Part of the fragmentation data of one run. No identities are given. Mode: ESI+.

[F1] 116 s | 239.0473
strong (>30%): 216.0324
medium (5-30%): 128.9721 147.0097 148.1129 163.0803 193.0186 198.0220 211.0309 213.9228 227.9636 234.0401
weak (<5%): 114.9722 118.9809 142.9805 177.1200 196.0605 197.0223 217.1085

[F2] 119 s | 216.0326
strong (>30%): 193.0205 216.0331
medium (5-30%): 110.9159 113.9640 127.9924 131.9778 135.0886 139.0756 142.9811 146.0024 148.0261 155.0741 162.0979 169.0828 171.0634 178.0258 195.0704 199.1127

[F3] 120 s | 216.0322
strong (>30%): 216.0328
medium (5-30%): 113.9648 127.9932 131.9738 138.9952 142.9845 146.1373 165.9763 167.1068 169.0850 170.0925 170.1187 193.0147 197.1655 198.0257 211.0276
weak (<5%): 129.0045

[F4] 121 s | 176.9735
strong (>30%): 89.9412 91.0568 94.0744 106.9928 114.9734 119.0508 125.0039 131.0006 135.9443 137.9548 140.1060 146.0618 146.9661 149.0251 153.9583 167.0247 176.9764
medium (5-30%): 141.0838

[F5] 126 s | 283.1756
strong (>30%): 89.0592 133.0878 177.1139
medium (5-30%): 83.0878 123.0898 126.0503 129.1017 131.0659 135.0898 137.0645 151.0991 153.1290 177.9807 183.1176 184.0834 195.0792 239.1481 259.0493

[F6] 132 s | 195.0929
strong (>30%): 138.0666 195.0893
medium (5-30%): 96.0445 105.0694 106.0648 112.0776 117.0346 123.0419 126.9713 134.0643 135.0451 136.0461 145.1003 148.0769 149.0849 155.0055 165.9073 186.0922

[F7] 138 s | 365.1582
strong (>30%): 363.1624 365.1573
medium (5-30%): 305.1565
weak (<5%): 81.0727 108.0454 115.0588 177.1178 182.0692 182.9798 208.0314 255.1097 273.1473 292.0660

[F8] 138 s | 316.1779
strong (>30%): 150.0789 316.1767
medium (5-30%): 81.0722 102.0907 107.0503 111.0423 133.0515 148.0739 149.0692 151.0845 163.0967 169.0803 173.1257 192.1249 199.1471 210.1335
weak (<5%): 84.0803 129.1023

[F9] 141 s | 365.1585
strong (>30%): 363.1633 365.1593
medium (5-30%): 305.1605
weak (<5%): 84.0826 182.0832 221.0725 306.1626

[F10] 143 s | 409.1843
strong (>30%): 407.1893 409.1840
medium (5-30%): 349.1840
weak (<5%): 350.1876

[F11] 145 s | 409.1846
strong (>30%): 407.1898 409.1842
medium (5-30%): 349.1818
weak (<5%): 350.1903

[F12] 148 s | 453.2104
strong (>30%): 451.2148 453.2092
medium (5-30%): 393.2080
weak (<5%): 126.0896 130.0880 147.1145 214.1442 238.1406 239.0923 394.2135 450.2188

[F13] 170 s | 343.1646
strong (>30%): 343.1680
medium (5-30%): 89.0625 110.0737 115.0572 130.0683 137.1086 144.0819 154.0667 155.0820 178.1203 183.1065 194.1447 200.0702 223.1097 227.1228 230.1229 341.1194
weak (<5%): 143.0871

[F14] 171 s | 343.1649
strong (>30%): 343.1682
medium (5-30%): 79.0554 121.1004 130.0664 133.0669 135.0824 135.1209 141.0702 144.0842 172.1114 195.1430 251.0606 252.1334 255.1169 289.1822 324.1747 325.1501 333.1006

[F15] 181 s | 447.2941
strong (>30%): 447.2938
medium (5-30%): 428.3174 445.2769
weak (<5%): 134.0324 138.0982 142.0824 143.0835 173.0871 175.1151 197.1368 301.1531 302.1562 305.1858 395.2599 410.3238 429.3240 430.2655 444.3065

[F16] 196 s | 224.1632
strong (>30%): 224.1615
medium (5-30%): 81.0351 92.9820 112.0832 129.0759 133.9595 135.0770 146.0662 169.0318 169.0987 176.9899 180.1054 189.0421 191.0138 201.1292 207.0354

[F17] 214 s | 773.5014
strong (>30%): 369.2458 387.2543
medium (5-30%): 145.1040 159.1207 169.1009 225.1177 323.2334 345.1831 351.2361 370.2414 385.2507 388.2558 409.0984 470.2739 472.3070 473.3449 476.2613 770.3912

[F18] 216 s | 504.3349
strong (>30%): 504.3356
medium (5-30%): 81.0706 91.0549 116.0714 119.0851 131.0880 133.1055 135.1189 145.1030 165.0886 179.0722 265.2010 266.1031 444.3131 469.3190 486.3243 502.3203 502.3582

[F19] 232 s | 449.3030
strong (>30%): 325.2554 371.2595
medium (5-30%): 81.0733 145.1037 147.1192 157.1011 169.0995 183.1196 199.1517 211.1501 214.1706 243.1418 307.2400 353.2405 372.2586 389.2685 390.2708 411.2859

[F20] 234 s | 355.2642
strong (>30%): 355.2590
medium (5-30%): 85.0676 109.1063 117.0688 119.0873 121.1030 125.0993 161.1322 169.0971 199.1551 213.1637 215.2455 227.1808 239.1209 242.2103 267.2120 319.2367 337.2485

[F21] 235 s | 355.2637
strong (>30%): 93.0702 159.1199 355.2613
medium (5-30%): 77.0398 85.0658 107.0852 109.1039 121.1040 122.1057 131.0864 133.1025 153.0908 199.1514 323.1848 337.2506 353.2000 353.2251 353.2838

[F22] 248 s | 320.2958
strong (>30%): 320.2940
medium (5-30%): 80.0522 88.0773 318.2995
weak (<5%): 83.0873 91.0558 93.0603 123.0475 163.1106 212.2364 217.1809 229.1418 233.0060 256.2757 257.2692 273.0863 289.1143 300.2903

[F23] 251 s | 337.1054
strong (>30%): 337.1036
medium (5-30%): 91.0550 130.0693 135.1198 147.0804 165.1263 184.0761 215.1774 218.1252 233.1174 252.1694 266.1475 275.1235 313.1354 317.2845 334.2999 335.2162 335.2845

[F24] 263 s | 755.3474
strong (>30%): 753.4979 755.3479
medium (5-30%): 253.1977 515.2659 635.3051 753.3705
weak (<5%): 95.0878 117.0726 157.1038 183.1172 197.1345 254.2011 313.2179 395.2314 455.2443 573.3027 575.2844 695.3310

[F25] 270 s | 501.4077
strong (>30%): 501.4046
medium (5-30%): 109.1041 121.0996 128.1056 131.0875 133.0991 145.1354 146.1390 203.1817 263.2040 266.2818 327.2824 362.2256 483.3899 498.2701 499.2918 499.3375 499.3864

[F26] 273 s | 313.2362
strong (>30%): 313.2347
medium (5-30%): 81.0717 83.0845 111.0415 121.1058 123.1187 133.0658 141.1319 156.0785 198.2236 221.1246 235.1702 237.2244 272.0944 294.2409
weak (<5%): 178.1680 217.0199 253.2109

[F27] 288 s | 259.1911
strong (>30%): 101.0619 129.0559 147.0643 185.1157
medium (5-30%): 83.0491 111.0419 131.0633 196.0887 230.1692 230.2525 240.2291
weak (<5%): 104.1104 119.0170 130.0546 190.9595 201.8578 245.0305 254.9980

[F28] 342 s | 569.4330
strong (>30%): 444.3477 569.4294
medium (5-30%): 83.0873 135.1201 426.3414 427.3369 445.3526 551.4209
weak (<5%): 108.0812 109.1029 121.1032 133.0863 159.1174 165.0939 408.3206 446.3564 552.4124 567.4217

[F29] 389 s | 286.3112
strong (>30%): 268.2994 286.3112
medium (5-30%): 95.0834 131.1080 266.2885 269.3011 284.2645 284.2975
weak (<5%): 83.0880 84.0808 123.1195 127.1492 168.1868 174.0991 175.1467 184.1150 186.1421 247.2824

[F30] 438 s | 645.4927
strong (>30%): 643.4415 645.4912
medium (5-30%): 642.6328
weak (<5%): 109.1048 149.1337 161.1320 245.1561 308.2953 335.3385 336.3617 642.4627 643.6330

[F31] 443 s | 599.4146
strong (>30%): 599.4130
weak (<5%): 85.1020 95.0882 98.9864 109.1002 133.0845 157.1003 181.1207 185.1240 209.1292 221.1552 297.1327 312.3001 579.4956 580.4851 584.4174 597.3980 597.4409

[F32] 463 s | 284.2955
strong (>30%): 284.2944
medium (5-30%): 89.0626 97.1023 111.1210 115.0568 129.0682 247.2523 265.2523 266.2681 282.3188
weak (<5%): 135.1186 147.1203 168.1708 223.1523 245.1376 268.3078

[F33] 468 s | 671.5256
strong (>30%): 299.2594 309.2595 355.2631
medium (5-30%): 109.1024 133.1020 141.1283 145.1026 147.1166 149.1327 199.1494 215.1790 279.2306 300.2621 310.2611 337.2566 356.2666 357.2776 373.2741

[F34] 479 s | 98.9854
strong (>30%): 98.9854
medium (5-30%): 80.9712

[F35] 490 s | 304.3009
strong (>30%): 304.2993
medium (5-30%): 80.0509 109.0783 122.0986
weak (<5%): 99.1187 110.0809 117.9585 199.1627 287.0804 291.2792 302.3100

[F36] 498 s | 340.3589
strong (>30%): 340.3560
medium (5-30%): 240.2685 268.3025 269.3065 338.3198
weak (<5%): 83.0868 85.0649 85.1029 88.0772 95.0850 97.0980 102.0949 163.1468 170.1512 213.1667 254.2857 323.2799 323.3582

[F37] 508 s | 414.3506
strong (>30%): 151.0762 414.3499
medium (5-30%): 123.0814 150.0684 152.0818 164.0842 191.1075
weak (<5%): 95.0860 105.0691 119.0867 122.0733 133.0998 135.0830 138.0689 163.0774 165.0951 177.0925 205.1226

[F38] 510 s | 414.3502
strong (>30%): 151.0764 414.3501
medium (5-30%): 150.0692 152.0814 191.1063
weak (<5%): 95.0867 107.0501 122.0737 123.0808 135.0820 145.1047 163.0771 165.0916 176.0832 177.0900 192.1098 205.1236 412.4199

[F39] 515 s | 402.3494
strong (>30%): 137.0605 177.0921 402.3495
medium (5-30%): 121.0661 136.0518 138.0679 150.0686
weak (<5%): 81.0721 108.0570 123.0433 149.0599 149.0982 151.0734 159.0811 163.0768 178.0942 186.1113 191.1084

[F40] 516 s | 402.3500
strong (>30%): 137.0607 177.0909 402.3499
medium (5-30%): 121.0662 136.0534 138.0665
weak (<5%): 108.0560 109.0669 123.0436 124.0544 149.0603 149.0948 150.0682 159.0825 162.0716 163.0777 178.0986 191.1051

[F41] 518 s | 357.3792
strong (>30%): 187.1763 355.4109
medium (5-30%): 145.1396 172.1502 173.1550 186.1684 213.2007 355.3585 357.3748
weak (<5%): 158.1286 184.1513 188.1796 196.1982 199.1780 200.1876 261.2592 275.2790 297.3410

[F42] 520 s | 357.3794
strong (>30%): 355.4103
medium (5-30%): 119.1230 149.1740 158.1295 159.1649 160.1426 171.1412 173.1569 185.1680 186.1671 187.1807 247.2413 355.3669 357.3806
weak (<5%): 134.1419 161.1806 199.1818 337.3415

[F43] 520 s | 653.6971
strong (>30%): 355.3628
medium (5-30%): 121.1368 145.1418 147.1605 245.2235 263.3107 279.3116 283.3410 309.3459 337.3474 338.3487 356.3652 357.3781 373.3774
weak (<5%): 81.0956 159.1620 163.1952 310.3489

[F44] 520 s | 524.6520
strong (>30%): 82.0883 107.1161 121.1380
medium (5-30%): 81.0947 83.1109 93.0951 95.1122 96.1059 97.1307 99.0138 109.1361 123.1522 131.1537 142.0663 147.1558 470.5318 508.6516 522.7596

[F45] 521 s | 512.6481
strong (>30%): 81.0941 83.1101 95.1131 97.1289 109.1326 496.5604
medium (5-30%): 110.0919 123.1494 128.1065 142.0686 149.1752 161.1784 191.2324 215.2390 284.3431 369.4573 439.4649 468.5505

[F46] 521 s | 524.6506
strong (>30%): 79.0783 81.0926 82.0891 93.0958 107.1152 109.1322 151.1933 211.2653 269.3361 524.6552
medium (5-30%): 95.1101 96.1108 97.1326 123.1523 212.2628 247.3124 522.6848 522.7446

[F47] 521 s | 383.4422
strong (>30%): 187.1759 381.4325 383.4461
medium (5-30%): 145.1142 160.1452 171.1375 172.1480 173.1557 186.1674 188.1766 199.1759 200.1862 247.3138
weak (<5%): 107.1170 121.1377 147.1334 161.1437 185.1606

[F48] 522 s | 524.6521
strong (>30%): 79.0796 82.0907 95.1130 524.6480
medium (5-30%): 85.1216 91.0827 93.0979 96.1088 107.1171 110.1369 111.1486 121.1364 264.2878 265.2191 268.3355 284.3443 358.9126 410.4683

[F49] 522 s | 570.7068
strong (>30%): 552.6906 570.7080
medium (5-30%): 81.0937 95.1127 97.1299 109.1325 534.6745 535.6820 550.6728 553.6933 554.6922
weak (<5%): 107.1202 119.1211 121.1345 123.1533 157.1437 163.1994 532.6607

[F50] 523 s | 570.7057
strong (>30%): 552.6902 570.7048
medium (5-30%): 81.0940 95.1133 109.1334 534.6758 535.6765 550.6739 553.6935 554.6931
weak (<5%): 83.1093 97.1276 111.1482 119.1190 269.3387 286.3530 308.3797 310.3610

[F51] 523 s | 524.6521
strong (>30%): 79.0778 82.0887 83.1091 93.0961 95.1131 107.1170 109.1313 135.1543 211.2646 247.3137 522.5707 522.6276 522.7432 524.6482
medium (5-30%): 121.1349 264.2846 268.3354 286.3488

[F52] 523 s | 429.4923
strong (>30%): 165.1373 429.4930
medium (5-30%): 137.1325 163.1582 164.1324 166.1405 345.3712 427.4751
weak (<5%): 85.0554 119.1205 121.1010 123.1174 151.1209 171.1644 177.1405 179.1579 191.1641 219.1996

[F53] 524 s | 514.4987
strong (>30%): 514.4988
medium (5-30%): 252.3045 270.3172 494.5633 495.5705 512.5773
weak (<5%): 81.0836 83.0984 95.0993 109.1160 123.1353 147.1381 161.1562 240.3023 242.2825 256.2993 284.3346 476.5493

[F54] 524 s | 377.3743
strong (>30%): 125.1500 142.0966 157.1223 253.2303 377.3735
medium (5-30%): 83.0989 107.1008 141.0916 143.1091 168.1185 186.1459 187.1490 201.1955 225.1956 227.2262 251.2125 252.2198 339.3204

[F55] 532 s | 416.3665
strong (>30%): 151.0768 416.3669
medium (5-30%): 123.0832 150.0686 152.0813 191.1075
weak (<5%): 95.0874 122.0737 135.0824 164.0826 176.0859 177.0914 205.1216

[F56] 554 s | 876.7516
strong (>30%): 283.2648 311.2947 876.7491
medium (5-30%): 255.2312 284.2657 312.3056
weak (<5%): 97.1031 108.0861 115.1089 227.2062 283.2204 285.2682 309.2762 325.2846 444.3881 459.1917 593.4724 873.5778

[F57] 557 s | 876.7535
strong (>30%): 876.7556
medium (5-30%): 283.2636 311.2971 325.2740
weak (<5%): 99.0863 142.0919 162.0703 255.2333 273.0301 273.2000 279.2488 284.2634 304.7464 310.9181 312.3031 872.6432 873.6488 873.8632

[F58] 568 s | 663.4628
strong (>30%): 383.1412 439.2086 495.2591 551.3304 607.3912 663.4580
medium (5-30%): 175.0181 233.0491 251.0501 327.0754 363.1761 420.2726 440.2082 441.2155 495.2049 496.2785 608.3947 609.4008

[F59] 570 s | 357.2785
strong (>30%): 357.2773
medium (5-30%): 81.0691 95.0880 99.0832 121.1036 133.1033 135.1162 137.0930 147.1138 149.1343 163.1476 179.1062 183.1196 193.1220 215.1937 225.1661 261.1830 338.3383

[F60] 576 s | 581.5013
strong (>30%): 456.4205 457.4262 581.5053
medium (5-30%): 95.0872 126.0953 180.1401 264.2709 280.2928 284.2432 298.3092 438.4052 439.4235 522.5220 523.5349 562.5534 563.4969 563.5703 564.4936

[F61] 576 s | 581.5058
strong (>30%): 456.4213 457.4220 581.5030
medium (5-30%): 126.0913 298.3109 316.3278 438.4101 439.3976 458.4265 522.5225 562.5585 563.5647 564.4926
weak (<5%): 83.0842 145.1004 195.1453 299.3219 563.5015

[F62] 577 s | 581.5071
strong (>30%): 438.4189 456.4223 562.5589 581.5084
medium (5-30%): 93.0728 95.0828 126.0919 195.1508 280.2974 284.3033 298.3081 299.3209 439.3923 457.4270 563.5765
weak (<5%): 135.0937 147.1190 306.2800

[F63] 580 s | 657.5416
strong (>30%): 309.2570 355.2634
medium (5-30%): 133.1031 163.1529 227.1818 229.1595 245.1569 259.1657 285.2835 310.2584 337.2512 356.2667 357.2711 373.2640
weak (<5%): 135.1168 145.1014 149.1362 639.5308

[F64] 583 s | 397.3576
strong (>30%): 187.1238 397.3561
medium (5-30%): 171.0945 185.1052 186.1167 199.1221 213.1359 269.2075
weak (<5%): 149.1316 159.0916 161.1348 173.1100 200.1307 214.1439 274.2558 283.2091 287.2650 326.2688

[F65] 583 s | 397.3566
strong (>30%): 397.3594
medium (5-30%): 83.0882 187.1227 199.1223
weak (<5%): 119.0842 135.1134 161.1110 171.0933 175.1537 177.1635 186.1182 200.1332 213.1478 217.1979 253.2785 287.2711 369.3245 383.3430

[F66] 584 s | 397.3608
strong (>30%): 187.1251 397.3567
medium (5-30%): 93.0728 186.1176 188.1251 199.1239 382.3424
weak (<5%): 127.0370 130.0689 159.1288 172.0940 173.1055 185.1077 214.1417 301.2805 314.2776 357.3561 385.6821

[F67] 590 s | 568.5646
strong (>30%): 264.2701 298.3089 550.5574 551.5552 568.5654
medium (5-30%): 268.2986 270.2776 271.2881 280.2970 281.3036 299.3054 310.3098 316.3164 317.3270 531.5368 548.5392 549.5493 566.5598

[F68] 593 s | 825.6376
strong (>30%): 825.6378
weak (<5%): 120.0787 264.2685 283.2630 284.2655 323.2629 569.4000 631.5494 670.3448 710.8145 783.2954 821.3580 821.6767 822.6912 822.7559 823.5419 823.5809 823.6675

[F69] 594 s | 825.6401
strong (>30%): 825.6413
weak (<5%): 283.2631 284.2674 420.7092 541.3702 569.4083 821.6979 822.6316 823.6574

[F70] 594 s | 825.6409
strong (>30%): 825.6380
weak (<5%): 255.2309 283.2626 284.2669 285.2452 285.2770 311.2982 588.4141 821.7043 822.6401 822.7285 823.6645

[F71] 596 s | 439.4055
strong (>30%): 439.4038
medium (5-30%): 149.0630 150.1227 267.2210 311.2505 426.0007 437.1344 437.2403 437.3889
weak (<5%): 99.0618 100.9901 151.1495 176.0697 218.1674 261.0841 312.2545 355.3064 379.3086

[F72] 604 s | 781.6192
strong (>30%): 781.6208
medium (5-30%): 184.0761
weak (<5%): 113.0672 113.1317 142.0772 159.1189 189.1070 200.1252 243.1632 252.2777 262.1620 283.2602 311.2996 340.3632 364.2780 453.2032 743.4559 778.5967

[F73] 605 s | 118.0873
strong (>30%): 118.0865
medium (5-30%): 94.9422

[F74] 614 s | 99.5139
strong (>30%): 97.0114
medium (5-30%): 79.0003 84.9467 88.0041 96.0081 98.0117

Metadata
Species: Homo sapiens
Acquired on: maXis
Study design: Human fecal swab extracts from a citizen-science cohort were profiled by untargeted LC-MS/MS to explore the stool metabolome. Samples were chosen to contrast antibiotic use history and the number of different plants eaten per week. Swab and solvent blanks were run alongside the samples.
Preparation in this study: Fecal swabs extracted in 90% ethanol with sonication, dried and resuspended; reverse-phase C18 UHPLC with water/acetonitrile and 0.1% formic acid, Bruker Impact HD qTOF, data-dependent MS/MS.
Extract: 90% ethanol
Material: feces (swab extract)
Dataset: AMG 500 09202016
Tags: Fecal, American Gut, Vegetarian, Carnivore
